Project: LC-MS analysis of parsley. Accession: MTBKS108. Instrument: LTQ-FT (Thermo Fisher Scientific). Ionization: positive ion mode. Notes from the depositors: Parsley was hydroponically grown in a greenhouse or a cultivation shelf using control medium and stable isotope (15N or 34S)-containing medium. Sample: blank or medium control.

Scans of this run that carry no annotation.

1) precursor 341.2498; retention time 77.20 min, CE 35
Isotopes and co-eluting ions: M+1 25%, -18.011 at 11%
peak_mz,Rel. Int.
109.0641,20
121.0463,44
135.1415,27
136.0784,22
147.0601,21
149.1482,21
159.1786,16
161.0382,19
173.0425,16
189.1618,16
202.7716,19
217.0963,19
232.1483,21
245.2179,22
301.0854,29
305.2851,23
323.2739,699
324.3058,999

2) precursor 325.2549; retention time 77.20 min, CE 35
peak_mz,Rel. Int.
109.0941,33
121.1633,23
123.1466,29
129.0825,22
137.1068,26
140.9723,30
143.0611,21
155.0355,21
183.1536,24
185.1411,34
209.1526,30
211.0858,33
212.1916,32
213.2209,27
247.2968,115
268.2693,405
269.2229,999
306.7448,48

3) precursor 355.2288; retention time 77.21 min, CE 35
peak_mz,Rel. Int.
171.0218,18
197.1360,18
199.2514,16
211.1334,15
225.1876,29
261.2912,18
267.1753,62
295.3133,25
309.1467,28
313.7975,494
323.2490,16
326.3788,310
331.1036,70
331.9727,25
335.6633,25
336.3201,144
337.2991,999
338.2347,19

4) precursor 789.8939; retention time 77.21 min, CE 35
peak_mz,Rel. Int.
327.3118,138
351.3951,209
464.1567,145
508.9258,199
569.4778,194
640.0880,138
645.8997,261
674.0519,251
697.6772,135
731.4565,149
744.3452,195
745.4818,123
754.0552,140
756.5987,151
757.8115,119
759.0767,259
771.8132,828
772.4559,999

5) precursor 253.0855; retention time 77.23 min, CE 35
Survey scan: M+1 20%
peak_mz,Rel. Int.
99.0835,38
129.0251,101
151.0946,999
152.1216,30
161.1633,28
167.0626,52
174.9130,100
176.9324,81
179.0015,47
185.0281,30
195.0209,47
197.0614,83
210.0469,45
211.0453,67
225.1564,168
232.0834,42
235.1718,137
238.1540,211

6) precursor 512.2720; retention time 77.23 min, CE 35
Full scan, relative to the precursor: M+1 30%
peak_mz,Rel. Int.
263.2755,150
271.3192,288
321.1572,224
328.3192,170
351.3835,161
391.0732,243
411.9287,245
448.3865,329
462.1367,162
470.7480,351
476.3539,338
481.1497,334
491.4322,160
493.4485,434
494.4060,999
495.4586,297
497.7614,374
500.9984,328

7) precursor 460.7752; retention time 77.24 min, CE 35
peak_mz,Rel. Int.
302.0588,103
310.6936,169
397.2975,999
398.0977,122
401.4856,157
411.0145,98
414.3060,363
415.4103,102
418.2915,116
419.1402,331
424.2418,95
425.2762,197
433.3125,134
436.9953,172
440.1966,149
441.7375,201
442.4350,679
443.4187,723

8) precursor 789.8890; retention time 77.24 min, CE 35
peak_mz,Rel. Int.
314.2352,123
381.4185,78
517.1849,87
518.6699,74
525.3945,132
557.4077,79
591.3427,190
700.6522,71
701.8286,111
730.5413,91
744.5017,93
746.9438,83
751.3304,171
753.8581,81
760.7380,135
771.5488,523
772.3305,999
780.6761,306

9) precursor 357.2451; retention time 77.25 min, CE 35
peak_mz,Rel. Int.
175.0789,11
184.0365,11
207.1993,17
245.2575,53
249.0211,10
253.2312,14
255.2189,14
263.2810,74
269.1906,34
283.1944,19
296.1817,29
311.1596,16
315.7069,100
321.3589,47
333.2406,16
336.9774,25
339.4075,999
347.6994,14

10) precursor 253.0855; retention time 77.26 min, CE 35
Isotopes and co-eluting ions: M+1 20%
peak_mz,Rel. Int.
102.9316,42
122.9775,27
129.0474,113
151.0264,999
152.0687,26
155.0578,24
175.0009,33
176.9019,53
185.0719,29
194.0312,24
197.0715,51
217.0947,43
225.2031,86
232.1715,27
235.0556,167
238.1640,198
251.2215,59
253.0874,537

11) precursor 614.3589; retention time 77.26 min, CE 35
peak_mz,Rel. Int.
283.1406,170
324.8015,171
353.3572,127
439.2539,137
472.4584,186
486.2289,178
489.4828,216
508.5710,141
525.5139,178
567.7862,237
568.3979,540
571.7374,429
573.0671,147
579.5364,195
595.5933,999
596.4777,701
597.2253,263
605.3328,438

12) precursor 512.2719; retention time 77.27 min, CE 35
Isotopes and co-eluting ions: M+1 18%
peak_mz,Rel. Int.
174.0695,88
241.1058,101
324.1094,158
371.4583,101
379.7139,84
396.7070,199
449.7063,197
455.0670,186
457.3069,83
465.4623,144
467.4843,124
477.4396,83
484.0695,162
493.5480,431
494.3547,999
495.1677,90
502.6514,158
504.1086,103
